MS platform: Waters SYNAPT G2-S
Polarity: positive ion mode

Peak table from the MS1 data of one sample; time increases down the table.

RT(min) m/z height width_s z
7.18 1129.367 8.4e2 52 -
7.18 429.094 5.3e2 20 -
7.18 320.296 2.9e2 45 -
7.21 183.189 1.1e3 13 -
7.21 752.263 5.8e2 18 -
7.21 286.308 2.6e2 24 -
7.24 610.200 1.5e3 200 -
7.24 381.258 5.0e2 13 -
7.24 318.280 2.8e2 26 -
7.28 817.686 2.4e2 15 -
7.31 240.227 4.6e2 13 -
7.31 1058.341 4.4e2 28 -
7.31 388.396 3.7e2 11 -
7.31 538.175 2.6e2 31 -
7.31 570.613 2.5e2 15 -
7.36 1056.329 7.4e2 13 -
7.36 1128.346 3.1e2 26 -
7.40 611.200 8.8e2 84 -
7.46 371.229 4.0e2 10 -
7.49 476.317 2.4e2 78 -
7.53 907.297 1.9e3 26 -
7.53 415.044 3.3e2 27 -
7.58 835.270 1.2e3 89 -
7.61 1132.357 3.0e2 22 1
7.61 89.052 2.4e2 15 -
7.64 981.321 1.3e3 13 -
7.64 215.252 2.6e2 45 -
7.68 171.143 2.5e2 56 -
7.71 341.018 4.9e2 35 -
7.71 837.264 2.8e2 11 -
7.80 1131.372 5.1e2 13 -
7.80 1058.338 4.7e2 59 -
7.80 177.106 2.9e2 28 -
7.83 240.228 4.6e2 85 -
7.83 910.280 3.2e2 27 1
7.83 982.336 3.1e2 15 -
7.86 121.033 5.7e2 48 -
7.86 365.157 3.8e2 13 -
7.86 181.101 3.4e2 19 -
7.89 415.042 3.3e2 53 -
7.93 194.112 7.5e2 119 -
7.93 984.319 5.0e2 32 -
7.93 259.279 3.0e2 26 -
7.93 542.575 2.6e2 18 -
7.98 980.317 1.6e3 107 -
7.98 306.306 4.3e2 22 -
7.98 202.175 4.0e2 22 -
7.98 335.342 3.1e2 56 -
7.98 327.382 2.4e2 37 -
8.01 612.198 7.1e2 69 -
8.01 1131.374 5.0e2 23 -
8.01 183.108 3.7e2 18 -
8.01 422.478 2.5e2 28 -
8.05 763.244 5.3e2 8 -
8.05 1057.354 3.6e2 13 -
8.05 468.750 2.7e2 17 -
8.08 688.221 4.0e2 59 -
8.08 538.174 2.7e2 54 -
8.11 269.183 3.1e2 31 -
8.14 268.297 8.6e2 24 -
8.14 836.265 7.4e2 46 1
8.14 277.103 3.1e2 46 -
8.14 452.775 3.0e2 52 -
8.20 1132.362 3.5e2 44 -
8.20 415.259 2.4e2 17 -
8.23 762.243 9.4e2 11 -
8.23 130.154 3.0e2 21 -
8.23 174.890 2.8e2 32 -
8.26 1056.340 1.2e3 142 -
8.26 516.550 3.3e2 22 -
8.26 371.231 2.8e2 19 -
8.26 93.037 2.7e2 23 -
8.29 381.252 5.6e2 8 -
8.29 1130.378 5.4e2 24 -
8.29 503.112 2.6e2 26 -
8.33 520.343 3.3e2 18 -
8.33 362.306 3.1e2 78 -
8.41 910.295 5.2e2 81 -
8.45 125.075 3.0e2 21 -
8.48 835.258 5.5e2 13 -
8.51 195.116 3.7e2 6 -
8.54 1054.340 1.1e3 46 -
8.54 178.116 2.8e2 13 -
8.54 1057.325 2.6e2 24 -
8.60 1129.360 7.4e2 35 -
8.60 346.311 5.6e2 161 -
8.60 911.291 4.0e2 24 -
8.60 693.201 2.8e2 50 -
8.63 348.326 5.7e2 22 -
8.63 516.550 2.8e2 8 -
8.66 1128.372 6.2e2 24 -
8.66 753.262 2.9e2 29 -
8.69 183.107 3.0e2 55 -
8.69 318.279 3.0e2 9 -
8.69 326.374 2.8e2 11 -
8.73 268.260 2.7e2 26 -
8.76 239.145 3.3e2 39 -
8.76 269.183 3.0e2 22 -
8.76 139.044 2.7e2 39 -
8.81 906.293 2.2e3 82 -
8.81 300.288 3.4e2 17 -
8.85 612.202 5.4e2 21 -
8.85 476.310 4.1e2 16 -
8.88 763.247 2.8e2 21 -
8.88 1059.339 2.6e2 55 -
8.91 388.396 2.5e2 116 -
8.94 121.033 6.0e2 42 -
8.94 984.313 4.5e2 28 -
8.94 365.159 2.5e2 18 -
8.94 343.296 2.5e2 21 -
8.98 1131.355 4.5e2 9 -
8.98 1057.327 3.4e2 15 -
9.03 133.080 3.8e2 21 -
9.03 136.924 3.0e2 31 -
9.03 388.258 2.8e2 41 -
9.06 162.106 2.9e2 66 -
9.13 240.229 4.5e2 24 -
9.16 761.250 1.2e3 15 -
9.16 983.310 8.4e2 18 -
9.16 341.019 4.0e2 39 -
9.16 243.285 2.5e2 24 -
9.16 174.890 2.5e2 29 -
9.21 980.317 1.6e3 155 -
9.21 1056.340 1.3e3 63 -
9.21 111.084 7.1e2 13 -
9.21 1131.366 6.8e2 15 -
9.21 947.323 4.4e2 22 1
9.21 537.178 3.6e2 22 -
9.21 261.128 3.1e2 26 -
9.21 233.073 2.7e2 28 -
9.21 139.043 2.7e2 22 -
9.21 538.171 2.6e2 22 -
9.21 125.076 2.6e2 33 -
9.25 751.257 1.0e3 137 -
9.25 1128.363 8.3e2 37 -
9.25 1058.328 3.0e2 15 -
9.25 178.117 2.4e2 33 -
9.28 909.299 7.9e2 21 -
9.28 300.286 2.9e2 13 -
9.31 476.314 3.0e2 43 -
9.38 687.227 4.5e2 13 -
9.38 836.258 3.2e2 26 -
9.43 910.280 4.6e2 28 -
9.50 984.317 4.7e2 61 -
9.50 371.228 4.5e2 32 -
9.56 687.221 7.5e2 80 1
9.56 536.174 6.0e2 43 -
9.56 191.137 4.1e2 13 -
9.56 516.551 2.8e2 30 -
9.56 321.133 2.6e2 24 -
9.59 564.371 2.6e2 68 -
9.65 909.294 1.1e3 33 -
9.65 1130.380 3.2e2 28 -
9.65 445.125 2.7e2 11 -
9.68 212.848 5.4e2 15 -
9.68 318.279 3.0e2 17 -
9.74 763.248 2.6e2 32 -
9.78 487.514 6.8e2 28 -
9.81 283.171 4.7e2 21 -
9.81 837.265 2.8e2 47 -
9.86 196.872 7.5e2 218 -
9.86 429.097 4.8e2 11 -
9.93 843.715 2.5e2 13 -
9.93 348.321 2.4e2 19 -
9.96 327.201 7.2e2 37 -
9.96 180.898 3.4e2 28 -
9.96 89.052 3.1e2 22 -
10.05 357.071 2.8e2 24 -
10.05 516.555 2.4e2 28 -
10.11 321.131 3.3e2 59 -
10.11 100.104 2.4e2 35 -
10.14 911.292 3.1e2 28 -
10.14 127.067 2.8e2 17 -
10.14 174.890 2.6e2 59 -
10.14 382.262 2.4e2 28 -
10.18 430.094 2.4e2 43 -
10.26 281.051 4.5e2 19 -
10.26 162.107 3.6e2 11 -
10.30 269.183 3.3e2 20 -
10.33 326.377 6.5e2 13 1
10.33 211.103 3.1e2 79 -
10.39 162.106 2.6e2 11 -
10.43 763.241 2.6e2 39 -
10.51 1130.374 5.4e2 18 -
10.51 752.258 4.7e2 35 -
10.51 133.079 4.3e2 37 -
10.55 613.198 3.5e2 22 -
10.58 985.312 3.1e2 18 -
10.58 502.382 3.1e2 29 -
10.58 564.372 2.4e2 41 -
10.61 762.252 4.0e2 31 -
10.61 110.064 2.4e2 44 -
10.64 1132.354 3.6e2 22 -
10.64 415.258 3.5e2 103 -
10.64 177.105 3.4e2 24 -
10.64 195.116 3.0e2 41 -
10.64 710.228 3.0e2 15 -
10.64 132.095 2.8e2 41 -
10.64 215.251 2.7e2 31 -
10.64 476.311 2.6e2 29 -
10.72 239.144 3.0e2 42 -
10.72 537.178 2.7e2 44 -
10.76 240.228 6.8e2 28 -
10.76 365.158 4.0e2 33 -
10.76 1132.370 2.9e2 13 -
10.79 1058.347 4.0e2 9 -
10.79 429.243 3.6e2 68 -
10.79 320.294 3.1e2 131 -
10.82 217.101 3.8e2 15 -
10.82 261.128 2.6e2 29 -
10.82 288.253 2.6e2 44 -
10.87 111.084 4.4e2 32 -
10.87 124.080 3.8e2 9 -
10.87 285.333 3.1e2 52 -
10.87 445.123 3.0e2 7 -
10.87 947.319 2.5e2 20 -
10.87 224.120 2.5e2 17 -
10.87 187.138 2.5e2 57 -
10.91 762.243 5.6e2 53 -
10.91 983.303 4.1e2 19 -
10.91 269.185 3.3e2 15 -
10.91 171.143 2.5e2 15 -
10.94 321.130 4.1e2 28 -
10.94 1059.341 2.4e2 34 -
10.97 183.188 6.8e2 48 -
10.97 335.341 2.8e2 68 -
11.00 1128.368 4.3e2 20 -
11.00 503.115 3.1e2 53 -
11.00 382.257 2.4e2 61 -
11.04 388.257 3.4e2 17 -
11.04 300.288 3.0e2 76 -
11.04 296.065 2.8e2 19 -
11.09 327.201 5.2e2 35 -
11.09 546.414 2.5e2 20 -
11.12 346.311 5.7e2 28 -
11.12 1130.370 4.9e2 15 -
11.16 362.307 4.1e2 87 -
11.16 1056.351 3.5e2 13 -
11.16 911.299 2.4e2 28 -
11.16 281.100 2.4e2 22 -
11.25 261.128 3.0e2 52 -
11.25 269.183 2.9e2 24 -
11.25 430.096 2.4e2 63 -
11.31 327.205 3.8e2 17 -
11.31 432.285 2.7e2 67 -
11.34 356.072 3.9e2 55 -
11.37 121.032 7.8e2 92 -
11.37 835.280 3.5e2 22 -
11.37 732.160 2.5e2 54 -
11.37 316.283 2.4e2 17 -
11.40 550.642 2.6e2 24 -
11.44 751.267 5.1e2 19 -
11.44 1057.351 5.0e2 28 -
11.44 239.147 2.8e2 35 -
11.44 285.332 2.7e2 45 -
11.44 388.253 2.6e2 28 -
11.47 909.281 4.8e2 22 -
11.47 212.232 4.5e2 9 -
11.47 539.247 2.7e2 24 -
11.56 409.286 3.8e2 30 -
11.59 195.118 3.1e2 22 -
11.62 371.228 4.5e2 33 -
11.62 731.158 4.5e2 79 -
11.71 1056.338 1.0e3 47 -
11.71 177.107 5.0e2 11 -
11.71 138.048 3.5e2 26 -
11.71 388.396 2.8e2 11 -
11.71 537.174 2.8e2 26 -
11.74 281.049 4.3e2 32 -
11.74 910.296 4.3e2 24 -
11.74 162.106 3.6e2 87 -
11.74 93.037 2.7e2 22 -
11.77 983.322 7.9e2 21 -
11.77 305.156 2.9e2 35 -
11.77 503.117 2.8e2 28 -
11.80 762.241 4.8e2 52 -
11.80 365.158 3.2e2 83 -
11.80 318.278 3.0e2 26 -
11.80 100.105 2.6e2 22 -
11.80 268.260 2.6e2 26 -
11.84 1132.367 2.9e2 50 -
11.84 178.117 2.8e2 13 -
11.84 269.185 2.6e2 24 -
11.87 388.257 2.7e2 9 -
11.92 139.043 3.6e2 82 -
11.96 520.343 3.8e2 11 -
11.96 752.264 3.6e2 28 -
11.96 211.141 2.8e2 17 -
11.96 502.382 2.6e2 19 -
11.99 132.095 4.4e2 35 -
11.99 104.100 3.7e2 15 -
12.02 613.197 3.0e2 58 -
12.05 211.102 2.5e2 22 -
12.09 156.035 3.5e2 35 -
12.14 459.482 6.2e2 42 1
12.17 476.314 4.0e2 38 -
12.17 388.257 3.6e2 5 -
12.17 763.242 2.5e2 43 -
12.20 1056.345 7.4e2 29 -
12.20 1130.371 4.1e2 25 -
12.20 133.079 3.8e2 33 -
12.20 127.066 2.5e2 11 -
12.26 837.267 3.7e2 18 -
12.26 409.288 3.5e2 16 -
12.26 214.845 3.0e2 31 -
12.26 259.279 2.8e2 18 -
12.26 239.146 2.6e2 15 -
12.30 318.279 3.4e2 34 -
12.35 751.260 6.9e2 62 -
12.35 1132.357 2.4e2 31 -
12.38 1130.359 5.1e2 47 -
12.38 281.047 3.7e2 21 -
12.38 269.183 3.0e2 31 -
12.38 835.280 2.8e2 11 -
12.38 120.095 2.5e2 13 -
12.41 515.546 7.8e2 19 1
12.41 836.266 4.8e2 27 -
12.41 409.188 3.1e2 43 -
12.47 731.150 3.2e2 29 -
12.51 762.247 4.4e2 18 -
12.51 300.290 4.0e2 17 -
12.51 162.107 3.5e2 27 -
12.51 1059.338 2.6e2 29 -
12.56 283.173 5.1e2 45 -
12.56 111.084 5.1e2 20 -
12.56 162.105 2.7e2 33 -
12.56 171.142 2.6e2 49 -
12.59 187.139 4.0e2 36 -
12.59 183.107 3.9e2 34 -
12.59 239.145 3.6e2 25 -
12.62 980.335 3.8e2 15 -
12.62 686.211 3.4e2 20 -
12.65 1056.332 5.2e2 13 -
12.65 327.204 3.7e2 18 -
12.68 837.264 3.4e2 31 -
12.68 564.370 3.2e2 21 -
12.68 316.285 2.8e2 25 -
12.72 453.215 2.4e2 29 -
12.77 687.221 5.3e2 44 -
12.77 835.257 5.1e2 17 -
12.77 1057.341 4.7e2 54 -
12.80 1131.377 2.8e2 24 -
12.84 362.306 3.6e2 55 -
12.87 166.101 7.9e2 117 -
12.87 459.482 7.8e2 51 -
12.87 982.300 3.4e2 15 -
12.87 174.889 2.6e2 24 -
12.90 515.546 7.4e2 11 -
12.90 409.190 3.5e2 18 -
12.90 320.293 3.3e2 13 -
12.95 731.161 3.8e2 36 -
12.95 104.099 2.8e2 17 -
12.98 324.254 2.8e2 26 -
13.01 210.119 2.8e2 75 -
13.05 164.122 1.5e3 262 -
13.05 1057.348 3.9e2 29 -
13.05 546.411 2.6e2 22 -
13.08 487.512 3.9e2 26 -
13.08 343.298 2.8e2 18 -
13.11 195.117 2.9e2 15 -
13.20 1131.369 3.2e2 38 -
13.20 520.343 3.2e2 71 -
13.20 316.284 2.6e2 30 -
13.20 261.128 2.6e2 81 -
13.29 981.310 7.6e2 11 -
13.29 119.081 3.7e2 17 -
13.29 429.243 3.0e2 61 -
13.33 685.229 7.7e2 11 -
13.33 162.106 3.6e2 15 -
13.33 435.255 3.0e2 27 -
13.38 202.212 3.1e2 42 -
13.41 156.037 2.8e2 21 -
13.45 150.106 9.6e2 128 -
13.45 212.847 6.3e2 40 -
13.48 181.100 3.3e2 36 -
13.48 415.260 3.1e2 25 -
13.48 211.103 3.0e2 31 -
13.50 130.152 5.2e2 36 -
13.53 984.308 3.2e2 54 -
13.53 320.294 3.1e2 25 -
13.53 343.296 2.4e2 23 -
13.59 457.271 2.9e2 11 -
13.62 476.314 3.7e2 64 -
13.65 356.072 3.2e2 47 -
13.65 1058.342 2.9e2 27 -
13.65 138.048 2.7e2 89 -
13.68 277.103 3.9e2 47 -
13.68 119.082 2.7e2 31 -
13.72 121.032 9.2e2 103 -
13.72 178.117 3.7e2 61 -
13.75 381.257 8.4e2 13 -
13.75 487.516 4.2e2 49 -
13.75 453.215 2.4e2 71 -
13.80 388.256 2.6e2 43 -
13.83 191.138 4.5e2 18 -
13.83 432.285 4.4e2 63 -
13.83 180.898 4.0e2 31 -
13.86 210.119 3.0e2 45 -
13.89 537.177 2.6e2 49 -
13.92 118.079 2.2e3 338 -
